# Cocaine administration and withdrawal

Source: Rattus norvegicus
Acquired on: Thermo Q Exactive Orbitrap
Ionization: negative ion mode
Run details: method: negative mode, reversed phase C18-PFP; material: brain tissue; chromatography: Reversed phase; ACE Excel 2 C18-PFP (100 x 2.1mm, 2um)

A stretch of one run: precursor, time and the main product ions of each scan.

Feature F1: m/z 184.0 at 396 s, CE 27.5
139.1	100.0
165.0	62.2
89.1	37.5
109.0	15.7
57.0	13.2
125.1	10.9
155.0	10.6
100.9	8.5
96.7	7.8
92.1	7.0
166.0	5.4
140.1	4.8
73.0	4.2
75.1	4.1

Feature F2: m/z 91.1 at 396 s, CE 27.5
91.0	100.0
70.9	6.2
88.9	5.2
59.0	4.4

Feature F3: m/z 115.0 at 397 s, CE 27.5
114.9	100.0
71.0	2.1
97.0	1.2

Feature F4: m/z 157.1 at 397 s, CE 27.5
157.1	100.0
113.0	8.8
139.0	3.8
70.9	1.4
111.0	1.1
128.9	0.9
111.9	0.7
87.0	0.7
149.0	0.6
83.0	0.6
127.0	0.6

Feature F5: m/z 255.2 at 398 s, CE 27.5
237.0	100.0
236.2	27.0
255.2	26.8
245.0	13.5
196.7	12.3
246.8	6.4
245.9	5.4

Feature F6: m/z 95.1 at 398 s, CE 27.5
94.8	100.0
65.0	0.1

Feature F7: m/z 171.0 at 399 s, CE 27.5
171.1	100.0
127.1	30.8
153.1	25.5
154.1	5.4
126.1	4.9
140.9	4.7
125.1	3.8
99.0	2.6
109.1	2.2
97.0	2.1
111.1	1.5
142.8	1.5

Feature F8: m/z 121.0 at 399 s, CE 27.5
121.0	100.0
77.0	3.0
93.0	0.6
89.0	0.6

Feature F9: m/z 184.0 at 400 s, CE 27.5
139.1	100.0
165.1	78.6
89.0	44.1
101.0	27.0
125.2	26.8
141.1	25.8
170.9	14.2
112.8	13.3
109.0	12.0
120.9	11.6
152.8	11.3
69.0	11.2
139.9	9.8
154.9	9.7
92.0	8.7
97.0	6.0
184.1	5.9
157.1	4.7
137.0	4.3

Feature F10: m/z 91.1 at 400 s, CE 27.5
90.9	100.0
70.9	7.3
59.0	5.8
89.0	3.4

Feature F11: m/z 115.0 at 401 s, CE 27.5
114.9	100.0
70.9	2.6
97.0	0.9
58.9	0.8

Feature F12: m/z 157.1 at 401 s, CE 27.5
157.1	100.0
112.9	6.4
139.0	4.0
110.9	3.0
100.9	1.9
137.9	0.9
99.0	0.9
128.0	0.8
96.9	0.5

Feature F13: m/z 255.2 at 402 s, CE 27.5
236.9	100.0
255.1	33.1
245.8	13.2
237.9	9.8
246.8	6.2
211.1	6.0

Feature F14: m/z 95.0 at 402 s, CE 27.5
94.9	100.0
94.0	8.0

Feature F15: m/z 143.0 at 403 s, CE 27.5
143.2	100.0
99.0	7.6
125.1	3.6
98.1	1.4
115.0	1.3
114.2	1.3
81.0	1.1
110.9	0.9

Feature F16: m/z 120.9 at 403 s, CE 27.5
121.0	100.0
76.9	2.8

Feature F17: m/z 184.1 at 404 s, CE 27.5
139.2	100.0
165.0	61.0
88.9	48.9
140.1	16.5
165.9	13.7
153.0	11.3
97.0	8.9
101.0	8.2
167.0	7.4
141.1	6.6
109.1	5.6
121.0	5.3
110.9	5.0
157.0	5.0
68.9	4.1

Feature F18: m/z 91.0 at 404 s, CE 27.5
90.9	100.0
70.9	8.6
59.0	6.8
89.0	2.5

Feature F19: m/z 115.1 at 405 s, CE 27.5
115.0	100.0
70.8	1.6
97.0	0.9

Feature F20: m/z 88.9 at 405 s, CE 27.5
88.9	100.0
71.1	0.9

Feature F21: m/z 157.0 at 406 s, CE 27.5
157.0	100.0
139.1	5.5
113.0	4.4
111.1	1.0
138.1	1.0
101.1	0.9

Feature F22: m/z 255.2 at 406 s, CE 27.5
237.0	100.0
255.4	40.5
236.4	38.0
246.5	15.4
245.7	9.0
210.8	7.3
212.0	6.7
238.1	5.9

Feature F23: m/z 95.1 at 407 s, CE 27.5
94.9	100.0
93.9	7.2

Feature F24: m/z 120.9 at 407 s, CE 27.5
120.9	100.0
77.0	4.1
93.0	1.5

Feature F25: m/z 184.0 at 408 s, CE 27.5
164.9	100.0
139.0	54.4
89.1	40.5
140.2	22.6
141.1	21.2
101.0	11.1
157.2	10.8
153.1	10.1
69.0	9.7
109.1	9.2
96.6	8.5
123.2	7.2
93.1	6.3
167.4	6.2
125.1	6.2
137.0	5.7
57.1	5.1
71.0	5.0
173.8	4.8

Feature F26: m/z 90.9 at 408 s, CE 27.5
90.9	100.0
58.9	6.3
71.0	5.5
89.0	4.0

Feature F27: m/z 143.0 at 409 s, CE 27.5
143.0	100.0
124.8	3.9
99.3	2.4
98.6	2.1
113.1	1.6
102.0	0.9
101.0	0.9
114.9	0.8
97.1	0.7

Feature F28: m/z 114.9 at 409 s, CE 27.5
115.0	100.0
59.0	1.0
97.1	0.9
71.0	0.7

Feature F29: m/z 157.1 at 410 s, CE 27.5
157.1	100.0
138.9	11.1
113.1	5.7
114.0	1.2
128.0	0.9
126.9	0.8
85.0	0.8
101.1	0.7
71.0	0.7
129.0	0.6

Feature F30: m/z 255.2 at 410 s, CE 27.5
236.9	100.0
247.0	29.6
255.1	26.8
211.1	24.0
237.9	14.7
245.8	12.5
236.0	7.8

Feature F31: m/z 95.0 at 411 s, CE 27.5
94.9	100.0
94.2	14.2

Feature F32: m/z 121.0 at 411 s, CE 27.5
120.9	100.0
77.0	4.4
92.9	0.6

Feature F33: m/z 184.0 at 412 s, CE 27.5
165.1	100.0
139.1	57.1
89.0	47.8
109.1	30.3
166.1	22.2
101.1	14.5
154.9	13.7
140.0	10.9
68.9	7.4
124.9	6.8
137.2	5.8
121.0	4.7
78.9	4.2
138.0	4.1

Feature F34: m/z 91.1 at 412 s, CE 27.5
91.0	100.0
59.0	8.0
70.9	5.9
88.9	3.0

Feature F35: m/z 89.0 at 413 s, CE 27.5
88.9	100.0

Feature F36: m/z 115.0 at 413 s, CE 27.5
115.1	100.0
71.0	2.5
96.8	2.5
59.0	0.6

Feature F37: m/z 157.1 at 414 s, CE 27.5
157.1	100.0
113.1	7.2
139.0	5.7
112.4	3.2
129.0	1.9
111.2	1.5
99.0	1.5
138.0	1.0
95.0	0.8
101.0	0.7
125.1	0.6
147.8	0.5

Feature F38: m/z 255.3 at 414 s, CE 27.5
236.9	100.0
255.0	26.3
245.8	26.0
246.9	11.8
211.2	11.0
235.7	6.9
237.9	4.5
239.1	4.1

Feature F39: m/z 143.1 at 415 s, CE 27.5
143.0	100.0
98.8	9.5
125.1	2.3
86.9	1.1
113.0	0.9
97.1	0.9
101.0	0.8
71.1	0.7

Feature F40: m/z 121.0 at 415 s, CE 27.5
121.0	100.0
77.0	5.2
